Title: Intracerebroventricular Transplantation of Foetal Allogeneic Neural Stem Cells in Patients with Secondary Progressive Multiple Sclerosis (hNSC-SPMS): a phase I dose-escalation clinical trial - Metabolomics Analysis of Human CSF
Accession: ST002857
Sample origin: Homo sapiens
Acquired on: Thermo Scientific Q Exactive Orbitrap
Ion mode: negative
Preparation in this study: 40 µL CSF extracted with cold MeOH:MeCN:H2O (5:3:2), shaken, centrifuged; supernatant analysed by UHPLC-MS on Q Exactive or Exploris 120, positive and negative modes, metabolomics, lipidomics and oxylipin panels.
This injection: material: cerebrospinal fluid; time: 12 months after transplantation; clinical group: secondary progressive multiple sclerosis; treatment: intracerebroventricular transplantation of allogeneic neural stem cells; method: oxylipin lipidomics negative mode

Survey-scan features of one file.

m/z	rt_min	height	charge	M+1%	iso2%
132.055	0.72	1.6e5	-	-	-
149.044	0.72	1.6e5	-	-	-
163.024	0.72	1.5e5	-	-	-
334.882	0.72	1.4e5	-	-	-
215.361	0.72	1.3e5	-	-	-
120.055	0.73	2.6e5	-	-	-
412.807	0.73	2.5e5	-	-	-
150.066	0.73	2.1e5	-	-	-
480.795	0.73	1.6e5	-	-	-
656.668	0.73	1.5e5	-	-	-
151.060	0.73	1.5e5	-	-	-
658.666	0.73	1.5e5	-	-	-
213.049	0.73	1.3e5	-	-	-
416.801	0.73	1.3e5	-	-	-
243.062	0.73	3.1e5	-	-	-
540.751	0.73	2.3e5	-	-	-
238.931	0.73	2.3e5	-	-	-
598.710	0.73	2.2e5	-	-	-
131.033	0.73	2.1e5	-	-	-
534.715	0.73	1.7e5	-	-	-
148.050	0.73	1.7e5	-	-	-
600.707	0.73	1.7e5	-	-	-
115.039	0.73	1.6e5	-	-	-
424.834	0.73	1.5e5	-	-	-
136.050	0.73	1.4e5	-	-	-
756.521	0.73	1.4e5	-	-	-
596.712	0.73	1.3e5	-	-	-
538.753	0.73	1.3e5	-	-	-
226.065	0.73	1.2e5	-	-	-
121.051	0.73	1.2e5	-	-	-
364.878	0.73	1.1e5	-	-	-
232.896	0.73	9.1e4	-	-	-
482.792	0.74	2.1e5	-	-	-
207.050	0.74	1.8e5	-	-	-
236.856	0.74	1.3e5	-	-	-
122.035	0.74	1.1e5	-	-	-
118.050	0.74	1.1e5	-	-	-
130.943	0.74	1.1e5	-	-	-
201.034	0.74	2.3e5	-	-	-
115.919	0.74	1.3e5	-	-	-
262.930	0.74	1.0e5	-	-	-
123.055	0.74	1.0e5	-	-	-
176.900	0.74	1.0e5	-	-	-
316.791	0.74	7.3e4	-	-	-
199.019	0.75	1.2e5	-	-	-
292.818	0.75	1.1e5	-	-	-
649.127	0.75	7.2e4	-	-	-
791.465	0.75	8.8e4	-	-	-
752.438	0.75	8.6e4	-	-	-
164.926	0.76	8.9e4	-	-	-
238.891	0.76	8.0e4	-	-	-
154.897	0.77	2.3e5	-	-	-
156.894	0.77	1.8e5	-	-	-
126.902	0.77	6.3e4	-	-	-
566.778	0.77	5.0e4	-	-	-
272.813	0.77	5.0e4	-	-	-
232.988	0.77	7.6e4	-	-	-
180.066	0.77	5.9e4	-	-	-
208.985	0.77	4.8e4	-	-	-
170.832	0.78	2.2e5	-	-	-
304.765	0.78	1.9e5	-	-	-
228.952	0.78	8.0e4	-	-	-
480.638	0.78	6.2e4	-	-	-
203.007	0.78	5.9e4	-	-	-
205.035	0.78	5.2e4	-	-	-
564.781	0.78	5.1e4	-	-	-
536.600	0.78	4.3e4	-	-	-
305.918	0.78	2.7e5	-	-	-
339.898	0.78	1.7e5	-	-	-
166.835	0.78	1.6e5	-	-	-
341.894	0.78	1.6e5	-	-	-
168.835	0.78	1.4e5	-	-	-
172.829	0.78	1.1e5	-	-	-
135.894	0.78	1.1e5	-	-	-
133.886	0.78	1.0e5	-	-	-
221.842	0.78	9.3e4	-	-	-
556.571	0.78	8.4e4	-	-	-
267.944	0.78	8.3e4	-	-	-
362.724	0.78	7.4e4	-	-	-
178.858	0.78	6.9e4	-	-	-
177.859	0.78	5.6e4	-	-	-
174.828	0.78	5.5e4	-	-	-
132.899	0.78	4.7e4	-	-	-
355.892	0.78	4.5e4	-	-	-
227.999	0.78	4.4e4	-	-	-
176.858	0.78	4.0e4	-	-	-
253.843	0.79	3.0e5	-	-	-
255.840	0.79	3.0e5	-	-	-
155.865	0.79	2.8e5	-	-	-
260.787	0.79	2.6e5	-	-	-
257.819	0.79	2.4e5	-	-	-
255.822	0.79	2.3e5	-	-	-
217.866	0.79	1.9e5	-	-	-
306.762	0.79	1.8e5	-	-	-
320.743	0.79	1.5e5	-	-	-
322.740	0.79	1.4e5	-	-	-
244.809	0.79	1.3e5	-	-	-
257.837	0.79	1.2e5	-	-	-
219.845	0.79	1.1e5	-	-	-
219.863	0.79	1.1e5	-	-	-
438.657	0.79	1.1e5	-	-	-
614.530	0.79	1.0e5	-	-	-
612.532	0.79	1.0e5	-	-	-
496.615	0.79	9.8e4	-	-	-
302.768	0.79	9.7e4	-	-	-
180.859	0.79	9.0e4	-	-	-
259.816	0.79	8.1e4	-	-	-
440.655	0.79	7.8e4	-	-	-
364.721	0.79	7.7e4	-	-	-
498.612	0.79	7.6e4	-	-	-
552.576	0.79	7.6e4	-	-	-
159.844	0.79	7.4e4	-	-	-
538.596	0.79	7.1e4	-	-	-
230.949	0.79	7.0e4	-	-	-
670.492	0.79	6.2e4	-	-	-
478.641	0.79	6.1e4	-	-	-
672.488	0.79	6.0e4	-	-	-
324.737	0.79	5.9e4	-	-	-
174.860	0.79	5.9e4	-	-	-
204.825	0.79	5.7e4	-	-	-
250.801	0.79	5.2e4	-	-	-
558.569	0.79	4.9e4	-	-	-
366.717	0.79	4.1e4	-	-	-
338.715	0.79	4.0e4	-	-	-
250.947	0.79	3.8e4	-	-	-
376.704	0.79	3.6e4	-	-	-
264.781	0.79	2.9e5	-	-	-
148.863	0.79	2.6e5	-	-	-
161.841	0.79	1.7e5	-	-	-
554.574	0.79	1.2e5	-	-	-
266.778	0.79	1.0e5	-	-	-
436.660	0.79	1.0e5	-	-	-
378.701	0.79	8.4e4	-	-	-
114.933	0.79	7.6e4	-	-	-
318.745	0.79	7.6e4	-	-	-
380.698	0.79	7.5e4	-	-	-
308.759	0.79	7.5e4	-	-	-
494.618	0.79	7.1e4	-	-	-
118.926	0.79	6.8e4	-	-	-
422.679	0.79	6.2e4	-	-	-
610.535	0.79	5.8e4	-	-	-
482.635	0.79	5.8e4	-	-	-
188.847	0.79	5.7e4	-	-	-
404.686	0.79	5.4e4	-	-	-
202.828	0.79	4.5e4	-	-	-
585.664	0.79	4.5e4	-	-	-
142.875	0.79	3.8e4	-	-	-
186.977	0.79	3.4e4	-	-	-
426.820	0.79	3.3e4	-	-	-
158.846	0.80	2.6e5	-	-	-
172.841	0.80	2.0e5	-	-	-
198.097	0.80	1.9e5	-	-	-
174.839	0.80	1.8e5	-	-	-
196.096	0.80	1.6e5	-	-	-
250.954	0.80	1.1e5	-	-	-
253.860	0.80	1.0e5	-	-	-
168.831	0.80	9.3e4	-	-	-
200.099	0.80	8.9e4	-	-	-
176.836	0.80	6.7e4	-	-	-
616.527	0.80	6.6e4	-	-	-
259.022	0.80	5.1e4	-	-	-
420.682	0.80	5.0e4	-	-	-
340.736	0.80	4.7e4	-	-	-
424.677	0.80	4.3e4	-	-	-
581.670	0.80	4.1e4	-	-	-
255.858	0.80	3.9e4	-	-	-
223.918	0.80	3.6e4	-	-	-
319.879	0.80	3.6e4	-	-	-
167.833	0.81	2.5e5	-	-	-
117.927	0.81	2.4e5	-	-	-
197.516	0.81	1.3e5	-	-	-
171.006	0.81	1.3e5	-	-	-
195.524	0.81	1.1e5	-	-	-
353.858	0.81	1.0e5	-	-	-
525.708	0.81	6.9e4	-	-	-
388.874	0.81	5.5e4	-	-	-
526.773	0.81	5.3e4	-	-	-
583.667	0.81	4.7e4	-	-	-
146.045	0.81	4.5e4	-	-	-
340.712	0.81	4.3e4	-	-	-
524.777	0.81	4.1e4	-	-	-
252.951	0.81	3.9e4	-	-	-
644.688	0.81	3.8e4	-	-	-
469.746	0.81	3.8e4	-	-	-
171.831	0.81	3.8e4	-	-	-
259.895	0.81	3.6e4	-	-	-
442.651	0.81	3.5e4	-	-	-
398.695	0.81	3.3e4	-	-	-
156.966	0.81	3.3e4	-	-	-
308.099	0.81	1.9e5	-	-	-
166.835	0.81	1.5e5	-	-	-
181.838	0.81	1.3e5	-	-	-
351.861	0.81	1.1e5	-	-	-
315.859	0.81	8.9e4	-	-	-
147.937	0.81	8.6e4	-	-	-
297.918	0.81	7.2e4	-	-	-
237.915	0.81	7.0e4	-	-	-
216.855	0.81	6.9e4	-	-	-
141.867	0.81	6.9e4	-	-	-
161.875	0.81	6.7e4	-	-	-
350.901	0.81	6.6e4	-	-	-
218.852	0.81	6.2e4	-	-	-
292.827	0.81	5.9e4	-	-	-
586.730	0.81	5.3e4	-	-	-
467.750	0.81	5.1e4	-	-	-
212.020	0.81	4.9e4	-	-	-
290.088	0.81	4.7e4	-	-	-
108.901	0.81	2.9e4	-	-	-
183.015	0.81	2.7e4	-	-	-
163.846	0.82	1.5e5	-	-	-
251.863	0.82	1.1e5	-	-	-
174.886	0.82	8.3e4	-	-	-
275.957	0.82	8.2e4	-	-	-
330.916	0.82	7.2e4	-	-	-
224.031	0.82	6.6e4	-	-	-
386.878	0.82	5.9e4	-	-	-
140.011	0.82	5.7e4	-	-	-
523.711	0.82	5.4e4	-	-	-
466.818	0.82	5.2e4	-	-	-
527.705	0.82	5.1e4	-	-	-
584.732	0.82	4.9e4	-	-	-
397.822	0.82	4.9e4	-	-	-
465.753	0.82	4.5e4	-	-	-
352.898	0.82	4.2e4	-	-	-
375.814	0.82	4.0e4	-	-	-
226.816	0.82	4.0e4	-	-	-
339.863	0.82	3.6e4	-	-	-
235.918	0.82	2.2e5	-	-	-
317.881	0.82	2.1e5	-	-	-
161.849	0.82	1.9e5	-	-	-
209.833	0.82	1.5e5	-	-	-
408.859	0.82	8.3e4	-	-	-
410.856	0.82	8.1e4	-	-	-
468.815	0.82	6.9e4	-	-	-
277.912	0.82	5.7e4	-	-	-
154.918	0.82	5.5e4	-	-	-
294.824	0.82	4.9e4	-	-	-
455.781	0.82	4.9e4	-	-	-
453.784	0.82	4.8e4	-	-	-
168.849	0.82	4.1e4	-	-	-
220.871	0.82	3.8e4	-	-	-
170.846	0.82	3.8e4	-	-	-
184.904	0.82	3.8e4	-	-	-
355.855	0.82	3.3e4	-	-	-
236.865	0.82	3.3e4	-	-	-
330.801	0.82	3.2e4	-	-	-
107.906	0.82	3.1e4	-	-	-
192.917	0.82	2.8e4	-	-	-
224.819	0.82	2.6e4	-	-	-
313.889	0.82	2.3e4	-	-	-
159.878	0.83	1.0e5	-	-	-
395.825	0.83	5.9e4	-	-	-
169.833	0.83	5.5e4	-	-	-
182.906	0.83	5.5e4	-	-	-
234.869	0.83	5.2e4	-	-	-
317.856	0.83	4.6e4	-	-	-
352.783	0.83	4.1e4	-	-	-
350.786	0.83	3.8e4	-	-	-
293.877	0.83	3.6e4	-	-	-
185.894	0.83	3.4e4	-	-	-
129.866	0.83	1.2e5	-	-	-
123.877	0.83	7.0e4	-	-	-
337.867	0.83	4.4e4	-	-	-
373.817	0.83	4.3e4	-	-	-
213.852	0.83	2.8e4	-	-	-
697.974	0.83	2.4e4	-	-	-
100.998	0.84	4.7e4	-	-	-
198.889	0.84	3.9e4	-	-	-
587.978	0.84	3.4e4	-	-	-
621.958	0.84	3.2e4	-	-	-
288.859	0.85	4.8e4	-	-	-
241.793	0.85	4.1e4	-	-	-
623.955	0.85	3.8e4	-	-	-
660.000	0.85	2.3e4	-	-	-
585.981	0.85	3.9e4	-	-	-
128.877	0.85	3.6e4	-	-	-
238.931	0.85	3.4e4	-	-	-
296.890	0.85	3.4e4	-	-	-
187.873	0.85	3.3e4	-	-	-
228.903	0.85	3.2e4	-	-	-
148.949	0.85	3.0e4	-	-	-
164.926	0.85	2.6e4	-	-	-
132.966	0.86	1.1e5	-	-	-
157.862	0.86	9.2e4	-	-	-
159.859	0.86	6.4e4	-	-	-
215.868	0.86	5.5e4	-	-	-
134.963	0.86	3.5e4	-	-	-
104.952	0.86	2.8e4	-	-	-
221.834	0.86	2.4e4	-	-	-
215.886	0.87	2.6e5	-	-	-
217.952	0.87	5.7e4	-	-	-
178.920	0.88	2.9e5	-	-	-
303.084	0.88	2.7e5	-	-	-
151.025	0.88	2.4e5	-	-	-
132.867	0.88	2.3e5	-	-	-
365.136	0.88	2.1e5	-	-	-
242.067	0.88	2.0e5	-	-	-
333.963	0.88	2.0e5	-	-	-
325.066	0.88	2.0e5	-	-	-
243.062	0.88	1.8e5	-	-	-
218.103	0.88	1.7e5	-	-	-
130.050	0.88	1.7e5	-	-	-
185.993	0.88	1.7e5	-	-	-
243.968	0.88	1.6e5	-	-	-
123.901	0.88	1.6e5	-	-	-
245.983	0.88	1.6e5	-	-	-
267.074	0.88	1.6e5	-	-	-
119.034	0.88	1.6e5	-	-	-
260.078	0.88	1.5e5	-	-	-
187.022	0.88	1.5e5	-	-	-
203.014	0.88	1.4e5	-	-	-
187.977	0.88	1.4e5	-	-	-
279.039	0.88	1.4e5	-	-	-
202.072	0.88	1.4e5	-	-	-
240.049	0.88	1.4e5	-	-	-
551.148	0.88	1.4e5	1	37	-
173.009	0.88	1.3e5	-	-	-
134.864	0.88	1.3e5	-	-	-
375.026	0.88	1.2e5	-	-	-
180.066	0.88	1.2e5	-	-	-
313.053	0.88	1.2e5	-	-	-
282.060	0.88	1.0e5	-	-	-
205.035	0.88	1.0e5	-	-	-
371.011	0.88	1.0e5	-	-	-
160.061	0.88	9.9e4	-	-	-
269.942	0.88	9.3e4	-	-	-
180.917	0.88	9.2e4	-	-	-
257.076	0.88	8.9e4	-	-	-
252.980	0.88	8.8e4	-	-	-
133.050	0.88	8.6e4	-	-	-
232.976	0.88	8.4e4	-	-	-
173.962	0.88	7.9e4	-	-	-
263.009	0.88	7.5e4	-	-	-
124.890	0.88	7.3e4	-	-	-
230.013	0.88	7.0e4	-	-	-
381.039	0.88	7.0e4	-	-	-
235.974	0.88	6.9e4	-	-	-
261.041	0.88	6.9e4	-	-	-
237.002	0.88	6.3e4	-	-	-
136.862	0.88	6.2e4	-	-	-
258.958	0.88	6.2e4	-	-	-
292.943	0.88	5.9e4	-	-	-
289.974	0.88	5.6e4	-	-	-
347.885	0.88	5.4e4	-	-	-
432.985	0.88	5.0e4	-	-	-
110.023	0.88	4.9e4	-	-	-
144.066	0.88	4.7e4	-	-	-
117.018	0.88	4.2e4	-	-	-
234.915	0.88	4.1e4	-	-	-
383.024	0.88	4.0e4	-	-	-
116.034	0.88	3.7e4	-	-	-
457.941	0.88	3.7e4	-	-	-
155.951	0.88	3.4e4	-	-	-
144.954	0.88	2.9e4	-	-	-
193.023	0.88	2.8e4	-	-	-
122.893	0.89	2.2e5	-	-	-
130.086	0.89	2.0e5	-	-	-
199.941	0.89	1.5e5	-	-	-
413.904	0.89	1.3e5	-	-	-
258.997	0.89	1.0e5	-	-	-
171.946	0.89	9.8e4	-	-	-
316.956	0.89	9.7e4	-	-	-
276.086	0.89	8.8e4	-	-	-
326.984	0.89	8.7e4	-	-	-
222.030	0.89	7.8e4	-	-	-
204.941	0.89	7.8e4	-	-	-
208.983	0.89	7.4e4	-	-	-
318.953	0.89	6.5e4	-	-	-
271.940	0.89	6.3e4	-	-	-
123.019	0.89	5.8e4	-	-	-
227.905	0.89	5.6e4	-	-	-
142.050	0.89	5.6e4	-	-	-
213.001	0.89	5.4e4	-	-	-
269.026	0.89	5.3e4	-	-	-
438.998	0.89	5.3e4	-	-	-
384.943	0.89	5.2e4	-	-	-
155.045	0.89	5.2e4	-	-	-
374.915	0.89	5.1e4	-	-	-
247.044	0.89	5.1e4	-	-	-
325.016	0.89	4.9e4	-	-	-
269.088	0.89	4.9e4	-	-	-
114.018	0.89	4.6e4	-	-	-
327.068	0.89	4.6e4	-	-	-
335.961	0.89	4.4e4	-	-	-
415.901	0.89	4.3e4	-	-	-
229.902	0.89	3.9e4	-	-	-
167.045	0.89	3.8e4	-	-	-
230.914	0.89	2.8e4	-	-	-
270.961	0.89	2.8e5	-	-	-
181.918	0.89	1.7e5	-	-	-
162.995	0.89	1.3e5	-	-	-
137.035	0.89	1.2e5	-	-	-
139.050	0.89	1.1e5	-	-	-
190.920	0.89	8.6e4	-	-	-
322.856	0.89	8.5e4	-	-	-
154.927	0.89	7.8e4	-	-	-
320.859	0.89	7.4e4	-	-	-
180.077	0.89	7.2e4	-	-	-
369.961	0.89	6.2e4	-	-	-
206.938	0.89	6.0e4	-	-	-
